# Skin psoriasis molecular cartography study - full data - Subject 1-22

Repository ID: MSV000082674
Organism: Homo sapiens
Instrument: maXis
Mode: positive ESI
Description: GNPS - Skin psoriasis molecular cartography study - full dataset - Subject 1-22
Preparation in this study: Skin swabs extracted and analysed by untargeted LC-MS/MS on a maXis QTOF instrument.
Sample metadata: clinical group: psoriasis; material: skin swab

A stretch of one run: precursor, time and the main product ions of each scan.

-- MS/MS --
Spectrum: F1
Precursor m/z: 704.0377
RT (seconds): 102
质荷比       相对强度
644.012   1000
645.014   216
179.003   147
646.018   140
543.748   133
580.000   122
292.887   94
471.919   92
375.223   89
464.078   87
622.070   87
392.925   76
428.060   64
350.317   60

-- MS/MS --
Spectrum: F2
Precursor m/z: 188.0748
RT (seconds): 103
质荷比       相对强度
146.061   1000
161.085   492
121.970   459
147.064   443
143.072   426
159.969   426
162.928   287

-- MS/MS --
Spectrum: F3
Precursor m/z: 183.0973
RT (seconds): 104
质荷比       相对强度
183.097   1000
159.970   377
141.960   300
155.156   101
125.081   92
153.946   83
131.972   82
177.978   73
97.968    31
165.207   28

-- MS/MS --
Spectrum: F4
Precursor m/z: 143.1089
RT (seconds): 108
质荷比       相对强度
143.105   1000
125.095   748
107.088   189
131.973   159
83.083    156

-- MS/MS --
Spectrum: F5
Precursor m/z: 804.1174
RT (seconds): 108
质荷比       相对强度
183.097   1000
644.026   106
227.071   100
184.110   71
783.789   64
731.165   57
638.985   49
288.010   41
437.794   41

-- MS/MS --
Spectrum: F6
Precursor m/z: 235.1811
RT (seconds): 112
质荷比       相对强度
235.182   1000
86.094    236
219.025   167
229.992   73

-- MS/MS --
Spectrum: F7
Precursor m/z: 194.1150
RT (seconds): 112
质荷比       相对强度
129.053   1000
170.973   909
89.057    727
135.048   712
187.002   712
175.024   651
111.080   439

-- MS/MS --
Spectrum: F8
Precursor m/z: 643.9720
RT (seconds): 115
质荷比       相对强度
100.948   1000
428.928   739
519.892   685
416.204   575
541.911   534
570.808   452

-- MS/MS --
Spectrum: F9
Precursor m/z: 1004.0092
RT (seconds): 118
质荷比       相对强度
943.994   1000
827.544   238
84.910    167
253.096   140
817.382   140
673.830   134
673.792   123
532.950   121
945.021   99
992.827   79
986.976   71
673.079   58
624.727   55
861.146   52

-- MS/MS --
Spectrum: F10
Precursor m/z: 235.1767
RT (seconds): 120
质荷比       相对强度
86.097    1000
199.093   315
220.988   130

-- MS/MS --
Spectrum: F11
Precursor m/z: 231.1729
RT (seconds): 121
质荷比       相对强度
231.169   1000
132.106   223
95.086    174
171.069   155
116.000   140
225.021   122
207.964   91
210.212   47

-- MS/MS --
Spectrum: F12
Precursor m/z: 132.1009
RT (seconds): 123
质荷比       相对强度
132.102   1000
114.945   240
86.092    152

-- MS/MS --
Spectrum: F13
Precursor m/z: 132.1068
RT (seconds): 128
质荷比       相对强度
115.076   1000
86.099    376
86.421    128
115.334   83

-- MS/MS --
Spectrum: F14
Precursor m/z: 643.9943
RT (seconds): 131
质荷比       相对强度
385.811   1000
549.057   1000
260.092   792
518.871   679
604.023   641
266.971   585
334.057   340

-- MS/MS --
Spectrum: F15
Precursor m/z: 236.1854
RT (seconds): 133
质荷比       相对强度
236.187   1000
109.107   793
97.990    728
86.093    630
234.178   435

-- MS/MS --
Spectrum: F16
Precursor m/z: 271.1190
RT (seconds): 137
质荷比       相对强度
271.122   1000
212.068   163
226.156   88
243.035   77
230.145   75
219.064   74
247.235   68
266.038   61
209.061   56
226.101   53
214.973   40
141.167   25
227.155   15

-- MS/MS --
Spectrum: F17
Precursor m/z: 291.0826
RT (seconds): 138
质荷比       相对强度
139.035   1000
291.087   915
165.053   393
123.044   389
140.046   331
189.057   292
207.064   284
163.043   261
166.055   245
177.049   245
255.095   230
161.063   226
124.048   210
273.131   191

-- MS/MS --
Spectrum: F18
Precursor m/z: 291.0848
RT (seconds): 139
质荷比       相对强度
139.041   1000
123.044   994
165.055   853
85.103    595
207.067   454
261.103   356
151.039   338
147.048   325
261.030   276
169.052   221
261.077   221
273.092   221
289.147   160
139.185   92

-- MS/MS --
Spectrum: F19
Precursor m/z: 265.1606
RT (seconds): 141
质荷比       相对强度
166.085   1000
243.090   819
100.984   759
247.204   759
239.038   662
116.066   554
243.997   482

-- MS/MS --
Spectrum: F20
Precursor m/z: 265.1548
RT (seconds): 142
质荷比       相对强度
265.152   1000
152.033   183
170.019   158

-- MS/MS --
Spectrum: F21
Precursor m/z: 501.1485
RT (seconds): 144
质荷比       相对强度
120.083   1000
293.022   938
140.066   908
443.192   908
267.176   877
499.408   846
210.987   800
268.989   800
385.148   631
471.117   631
376.896   600
265.055   584
383.251   538
342.105   477

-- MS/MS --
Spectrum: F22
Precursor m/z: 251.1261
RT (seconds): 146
质荷比       相对强度
251.124   1000
211.098   171

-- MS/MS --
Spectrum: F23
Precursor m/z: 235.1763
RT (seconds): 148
质荷比       相对强度
86.098    1000
192.943   514
113.100   401
112.992   331
199.089   331
228.959   204

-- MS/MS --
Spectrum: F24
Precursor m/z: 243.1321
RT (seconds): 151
质荷比       相对强度
243.129   1000
84.046    331
190.133   230
215.136   226
181.050   223
193.041   223
144.098   174
201.174   143
206.098   129
197.117   125
126.027   115
225.117   98
183.094   59

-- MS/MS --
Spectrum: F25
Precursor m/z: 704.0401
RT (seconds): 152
质荷比       相对强度
644.013   1000
645.027   233
207.066   226
389.207   209
671.194   205
334.957   195
340.217   182
397.784   182
702.360   164
444.851   144
378.006   140
338.109   116
297.041   89
667.024   48

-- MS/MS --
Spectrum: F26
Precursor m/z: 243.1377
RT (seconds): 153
质荷比       相对强度
132.099   1000
197.129   1000
218.969   337
116.102   144

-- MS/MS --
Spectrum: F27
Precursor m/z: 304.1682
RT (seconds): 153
质荷比       相对强度
304.164   1000
205.096   405
188.069   312
132.080   274
236.090   270
111.115   223
287.134   56
206.147   51

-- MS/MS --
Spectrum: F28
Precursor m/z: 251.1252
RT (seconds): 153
质荷比       相对强度
251.122   1000
156.981   119
123.079   109

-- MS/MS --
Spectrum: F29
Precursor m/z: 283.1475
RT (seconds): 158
质荷比       相对强度
97.098    1000
168.144   859
165.092   747
219.133   747
209.115   704
225.112   634
241.009   620
267.176   549
243.029   521
265.120   521
279.076   507
80.950    366
221.900   226

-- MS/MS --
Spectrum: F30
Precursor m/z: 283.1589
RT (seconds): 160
质荷比       相对强度
281.134   1000
170.073   953
189.052   937
222.068   891
168.090   797

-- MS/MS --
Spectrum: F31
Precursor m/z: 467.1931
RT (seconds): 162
质荷比       相对强度
467.192   1000
140.063   93
187.068   90
243.090   86
395.200   83
197.166   76
349.278   70
363.864   70
274.092   68
151.042   67
266.149   63
219.105   59
359.260   54
120.063   37

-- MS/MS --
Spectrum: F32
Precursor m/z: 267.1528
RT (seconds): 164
质荷比       相对强度
267.153   1000
181.087   165
109.063   151
169.083   149
113.133   138
211.078   114
231.105   97
249.112   43

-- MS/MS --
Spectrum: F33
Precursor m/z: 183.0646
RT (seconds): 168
质荷比       相对强度
183.062   1000
159.967   556
123.045   362
141.957   178
165.112   141
140.055   139
155.067   137
129.049   118
125.990   112
113.964   96
177.983   75
153.959   50

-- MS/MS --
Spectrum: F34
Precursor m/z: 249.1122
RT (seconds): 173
质荷比       相对强度
159.074   1000
221.116   857
160.085   785
187.071   785
162.009   755
160.060   694
169.080   622
167.083   592
199.077   571
163.036   551
221.097   531
189.088   367

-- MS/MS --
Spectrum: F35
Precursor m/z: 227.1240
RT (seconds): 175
质荷比       相对强度
227.122   1000
117.002   160
81.074    128
204.023   121
130.083   47

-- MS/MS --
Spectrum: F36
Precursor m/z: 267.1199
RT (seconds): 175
质荷比       相对强度
249.112   1000
250.113   251
267.123   146
159.079   120
209.075   106
223.963   92
231.113   90
174.071   89
185.118   89
189.103   88
160.055   82
126.053   80
208.102   65
187.083   62

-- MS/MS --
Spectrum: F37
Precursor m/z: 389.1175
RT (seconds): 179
质荷比       相对强度
389.122   1000
192.037   333
195.061   260
235.056   224
167.067   215
290.095   215
269.963   203
385.100   203
359.104   199
194.124   195
286.059   175
327.096   163
177.013   154
322.013   154

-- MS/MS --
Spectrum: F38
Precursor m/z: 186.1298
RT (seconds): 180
质荷比       相对强度
186.128   1000
163.115   468
107.053   251
164.119   192
181.124   177
173.034   153
95.020    135
134.976   107
177.017   107
95.048    105
163.959   100
176.165   38

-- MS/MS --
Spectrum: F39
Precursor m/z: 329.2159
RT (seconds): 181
质荷比       相对强度
329.219   1000
237.092   463
199.075   336
278.107   310
311.122   297
313.140   275
120.093   253
327.178   249
327.081   245
293.121   240
287.134   188
169.049   175
253.080   170
312.141   170

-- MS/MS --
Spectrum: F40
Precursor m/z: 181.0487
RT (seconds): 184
质荷比       相对强度
181.047   1000
110.072   111
171.069   101
153.052   63
159.968   56

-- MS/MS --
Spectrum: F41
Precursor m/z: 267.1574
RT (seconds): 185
质荷比       相对强度
267.156   1000
249.112   442
221.115   45
265.135   41
249.151   32
187.075   30
198.969   23
217.028   23
257.109   23
250.107   22
207.134   21
209.112   21
180.102   19
213.124   18

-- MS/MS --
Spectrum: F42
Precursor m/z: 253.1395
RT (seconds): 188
质荷比       相对强度
253.138   1000
155.072   225
195.071   203
174.103   162
234.159   137
123.078   134
235.073   125

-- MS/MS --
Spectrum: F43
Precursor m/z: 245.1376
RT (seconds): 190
质荷比       相对强度
245.135   1000
227.128   646
189.115   292
223.091   135
171.096   124
200.138   118
97.097    106
204.966   106
228.135   99
218.039   95
162.072   79
219.989   70
125.090   60
104.058   37

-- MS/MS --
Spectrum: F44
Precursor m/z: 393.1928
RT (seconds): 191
质荷比       相对强度
347.183   1000
346.191   848
149.024   735
178.089   620
268.068   608
377.169   583
211.167   544
157.043   507
280.995   456
247.932   443
353.161   431
181.048   405
387.720   367
231.136   355

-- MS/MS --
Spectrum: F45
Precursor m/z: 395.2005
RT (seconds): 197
质荷比       相对强度
395.200   1000
167.069   343
393.186   175
197.068   136
162.071   126
393.217   106
388.020   102
256.961   96
227.053   94
375.176   83
295.112   79
277.142   75
357.209   71
220.979   65

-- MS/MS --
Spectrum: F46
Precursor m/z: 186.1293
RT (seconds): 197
质荷比       相对强度
163.116   1000
186.130   735
181.125   276
181.950   157
127.090   103
141.079   101
151.111   92
105.937   86
177.019   82
75.025    79
179.974   65
146.106   52
164.857   46

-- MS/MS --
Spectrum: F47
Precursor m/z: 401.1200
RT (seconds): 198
质荷比       相对强度
401.117   1000
209.079   259
204.043   241
367.176   221
243.060   204
368.135   197
230.155   194
351.184   187
210.065   180
372.927   177
256.077   163
130.088   160
330.108   160
232.030   143

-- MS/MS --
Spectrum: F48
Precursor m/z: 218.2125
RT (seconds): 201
质荷比       相对强度
218.209   1000
217.103   330
217.051   105

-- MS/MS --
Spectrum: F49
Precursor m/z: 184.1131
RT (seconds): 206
质荷比       相对强度
184.114   1000
161.098   905
179.110   207
167.083   178
180.028   170
177.979   167
123.043   158
159.968   152
115.057   149
113.024   147
131.974   144
124.037   135
162.097   132
156.149   115

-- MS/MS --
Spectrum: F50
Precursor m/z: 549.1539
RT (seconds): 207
质荷比       相对强度
292.078   1000
445.172   903
479.167   889
228.915   861
339.967   806
533.206   750
211.162   722
143.119   708
493.083   681
225.120   653
304.194   625
523.088   625
547.176   611
257.133   542

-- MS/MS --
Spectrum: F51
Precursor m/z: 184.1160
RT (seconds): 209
质荷比       相对强度
184.116   1000
159.968   323
161.099   230
162.100   141
145.109   102
179.117   85
109.104   83
181.123   77
163.116   55
153.051   42

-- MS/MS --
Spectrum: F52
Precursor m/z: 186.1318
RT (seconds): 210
质荷比       相对强度
163.112   1000
186.132   354
181.122   279
145.105   107
103.057   96
98.962    64
127.093   62
182.126   59
125.054   54

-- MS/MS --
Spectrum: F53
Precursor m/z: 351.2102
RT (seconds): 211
质荷比       相对强度
351.214   1000
333.203   289
115.075   202
191.068   202
277.134   168
274.130   150
154.082   145
205.011   142
247.108   139
349.209   133
237.068   121
293.000   104
339.120   98
251.099   87

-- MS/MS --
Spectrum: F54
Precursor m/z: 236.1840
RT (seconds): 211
质荷比       相对强度
86.098    1000
218.966   433
196.149   238
213.961   79

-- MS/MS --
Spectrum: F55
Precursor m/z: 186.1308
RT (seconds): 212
质荷比       相对强度
163.118   1000
186.133   409
181.128   199
161.107   126
127.094   104
175.007   104
182.124   84
99.059    79
164.115   71
163.026   62

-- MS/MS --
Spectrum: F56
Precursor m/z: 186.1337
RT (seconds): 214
质荷比       相对强度
163.112   1000
186.131   577
181.127   518
127.094   224
164.116   133
146.111   131
145.103   121
182.124   102
127.040   94
144.994   85
161.968   78
156.067   70
169.079   70
113.060   64

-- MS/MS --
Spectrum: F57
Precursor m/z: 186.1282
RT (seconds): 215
质荷比       相对强度
163.114   1000
186.131   809
181.120   485
164.116   205
182.127   180
162.007   132
127.089   117
145.105   98
102.977   81
159.006   81
168.106   81
167.141   75
107.048   65
162.999   62

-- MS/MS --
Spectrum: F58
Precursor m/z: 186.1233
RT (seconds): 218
质荷比       相对强度
163.113   1000
181.123   674
164.113   274
145.102   153
91.961    111
97.993    105
177.013   94
168.118   91
143.031   85
127.012   80
181.004   80
75.023    75
146.104   75
119.950   74

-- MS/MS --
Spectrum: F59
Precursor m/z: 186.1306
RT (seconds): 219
质荷比       相对强度
163.116   1000
186.129   898
181.125   332
164.115   132
145.108   118
140.154   66
75.026    60
128.096   60
122.057   52
167.107   51
139.120   50

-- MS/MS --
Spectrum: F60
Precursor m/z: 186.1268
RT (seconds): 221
质荷比       相对强度
163.113   1000
186.127   341
145.103   209
169.088   187
181.120   173
84.959    113
182.124   113
93.035    109
127.098   97
168.864   92
167.142   83
167.107   76
164.112   75
177.014   75

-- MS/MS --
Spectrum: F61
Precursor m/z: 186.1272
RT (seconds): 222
质荷比       相对强度
163.114   1000
186.130   932
181.125   481
145.102   191
151.039   96
146.104   91
164.112   81
153.100   76
127.101   69
179.165   67
161.096   66
117.073   62
181.945   62
95.015    60

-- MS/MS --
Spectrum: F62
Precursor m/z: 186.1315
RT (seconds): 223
质荷比       相对强度
163.117   1000
186.132   626
181.129   352
164.118   221
181.971   147
107.054   129
117.071   129
97.046    127
84.960    117
95.045    110
127.097   110
181.949   98
159.096   92
126.954   80

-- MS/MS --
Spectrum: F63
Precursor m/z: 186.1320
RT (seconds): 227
质荷比       相对强度
163.115   1000
186.130   865
164.117   290
181.126   233
85.103    165
95.017    143
182.128   141
121.067   139
120.049   135
145.105   110
168.975   78
181.953   76
127.096   59

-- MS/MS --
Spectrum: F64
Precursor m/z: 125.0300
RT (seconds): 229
质荷比       相对强度
107.066   1000
84.953    639
125.027   605
115.962   547
102.970   395

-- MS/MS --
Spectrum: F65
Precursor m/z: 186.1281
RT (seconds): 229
质荷比       相对强度
163.114   1000
186.132   555
181.125   379
145.103   121
95.014    105
164.116   101
93.040    84
168.017   82
111.051   81
182.124   64
121.065   53
84.958    50

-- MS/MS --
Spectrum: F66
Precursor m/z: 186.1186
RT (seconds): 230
质荷比       相对强度
163.115   1000
181.126   378
164.116   131
182.129   82
145.097   70
139.124   68
93.036    53
181.076   49
146.958   42

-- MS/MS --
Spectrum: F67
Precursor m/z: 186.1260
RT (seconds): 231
质荷比       相对强度
163.114   1000
186.128   935
181.129   409
145.103   208
103.058   154
182.130   151
93.033    130
125.091   99
101.040   74
127.093   64
165.115   62
107.056   61

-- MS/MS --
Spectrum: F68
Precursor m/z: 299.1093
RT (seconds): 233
质荷比       相对强度
82.066    1000
239.231   795
247.131   753
185.097   740
275.256   740
247.079   712
221.190   658
297.177   493
276.278   233
283.153   151

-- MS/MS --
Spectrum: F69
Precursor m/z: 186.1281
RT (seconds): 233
质荷比       相对强度
163.114   1000
186.131   824
181.125   173
164.112   114
145.101   100
163.002   77
109.059   59
127.099   55
97.986    55
152.089   43

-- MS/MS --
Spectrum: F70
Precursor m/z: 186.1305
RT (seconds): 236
质荷比       相对强度
163.112   1000
186.131   554
181.125   428
164.119   204
182.127   98
145.106   65
143.055   59
165.119   56
181.014   47
161.099   47

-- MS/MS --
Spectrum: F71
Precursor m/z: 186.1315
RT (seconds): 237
质荷比       相对强度
163.114   1000
186.132   895
181.126   770
145.103   195
164.116   149
107.052   68
127.088   55
146.107   55
183.112   53
93.035    51
167.982   51
180.107   44
182.132   41

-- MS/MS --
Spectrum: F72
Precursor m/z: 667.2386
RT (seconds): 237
质荷比       相对强度
441.180   1000
237.079   943
547.295   929
630.342   873
665.251   788
339.177   774
398.196   704
580.171   704
593.079   704
314.114   690
151.076   606
471.265   606
470.158   577
283.091   563

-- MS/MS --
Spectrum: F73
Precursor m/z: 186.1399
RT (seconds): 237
质荷比       相对强度
163.115   1000
181.126   541
145.103   99
99.062    87
93.035    81
89.042    47
141.079   43
182.120   41
121.066   40

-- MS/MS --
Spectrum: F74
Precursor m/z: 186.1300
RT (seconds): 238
质荷比       相对强度
163.115   1000
186.132   509
181.125   159
93.038    92
164.113   71
181.951   69
145.109   60
127.093   54
88.019    50
182.128   48

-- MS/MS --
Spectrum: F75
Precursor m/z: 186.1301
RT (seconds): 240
质荷比       相对强度
163.115   1000
186.130   966
181.125   251
127.093   113
145.100   104
164.114   81
125.099   71
182.122   62
141.995   48
165.029   44
180.017   41

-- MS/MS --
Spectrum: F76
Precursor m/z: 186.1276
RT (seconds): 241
质荷比       相对强度
186.131   1000
163.114   458
181.122   331
127.094   126
164.120   83
145.104   70
180.099   62
177.014   58
125.102   46
117.072   46
117.973   34
99.064    33
182.118   31
179.979   31

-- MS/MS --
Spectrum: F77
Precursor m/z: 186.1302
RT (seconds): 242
质荷比       相对强度
163.114   1000
186.129   661
181.125   389
164.118   210
127.092   109
145.104   48
107.052   44

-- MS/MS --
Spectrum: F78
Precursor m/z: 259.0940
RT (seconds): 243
质荷比       相对强度
259.090   1000
237.138   190
181.140   176
81.076    155
121.101   146
237.210   122
257.224   110

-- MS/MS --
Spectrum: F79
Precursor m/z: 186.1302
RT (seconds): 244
质荷比       相对强度
186.130   1000
163.114   984
145.103   254
181.129   186
182.131   87
181.950   86
95.015    68
121.066   67
127.093   58
149.129   43

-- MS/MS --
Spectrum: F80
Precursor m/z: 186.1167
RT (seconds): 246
质荷比       相对强度
163.117   1000
145.104   180
181.119   114
114.979   103
164.032   88
163.935   72
164.119   65
175.939   57
126.067   52
146.103   50
129.049   48
165.124   45

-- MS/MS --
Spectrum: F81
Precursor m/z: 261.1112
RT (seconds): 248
质荷比       相对强度
242.036   1000
214.141   986
256.961   914
169.088   871
257.039   843
245.044   828
107.091   786

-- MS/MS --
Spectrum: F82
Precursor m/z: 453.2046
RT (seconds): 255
质荷比       相对强度
453.200   1000
451.257   426
451.228   179
115.073   127
359.239   119
249.103   116
355.075   116
349.179   112
179.059   110
343.079   110
403.232   110
417.148   110
350.972   102
206.085   100

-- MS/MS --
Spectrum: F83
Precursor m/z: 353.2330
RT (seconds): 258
质荷比       相对强度
295.143   1000
237.081   937
297.007   873
186.079   810
351.211   666
321.120   651
118.884   571

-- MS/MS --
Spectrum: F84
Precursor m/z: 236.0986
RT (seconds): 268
质荷比       相对强度
178.018   1000
215.029   714
213.934   603
139.078   572
212.961   556
125.095   222

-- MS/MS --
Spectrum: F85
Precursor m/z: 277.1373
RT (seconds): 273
质荷比       相对强度
277.137   1000
241.150   282
109.063   234
229.994   201
261.259   193
260.155   190
114.094   178
213.924   171
193.042   156
218.089   130
205.041   112

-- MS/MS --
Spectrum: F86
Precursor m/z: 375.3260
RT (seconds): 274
质荷比       相对强度
270.245   1000
271.249   475
226.219   266
315.249   251
243.141   239
182.014   235
365.040   235
342.204   232
229.181   228
340.202   216
107.042   201
272.066   185
313.198   185
373.246   174

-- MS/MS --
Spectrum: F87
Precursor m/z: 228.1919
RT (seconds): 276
质荷比       相对强度
193.157   1000
207.055   474
205.011   461
183.063   383
137.095   370
175.143   208
211.171   188

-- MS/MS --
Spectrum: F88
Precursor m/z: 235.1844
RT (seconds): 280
质荷比       相对强度
235.183   1000
131.977   112
206.981   88

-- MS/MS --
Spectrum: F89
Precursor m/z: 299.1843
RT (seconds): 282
质荷比       相对强度
299.180   1000
268.089   208
96.996    187
125.029   153
268.001   144
121.102   133
257.247   121
239.082   109

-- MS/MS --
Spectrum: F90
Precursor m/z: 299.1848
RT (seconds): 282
质荷比       相对强度
299.189   1000
180.053   224
258.251   197
153.074   192
109.102   165
111.083   132
281.062   100
197.064   95
257.250   84
281.306   51

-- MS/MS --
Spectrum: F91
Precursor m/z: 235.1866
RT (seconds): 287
质荷比       相对强度
125.027   1000
86.095    856
177.017   673
192.941   250
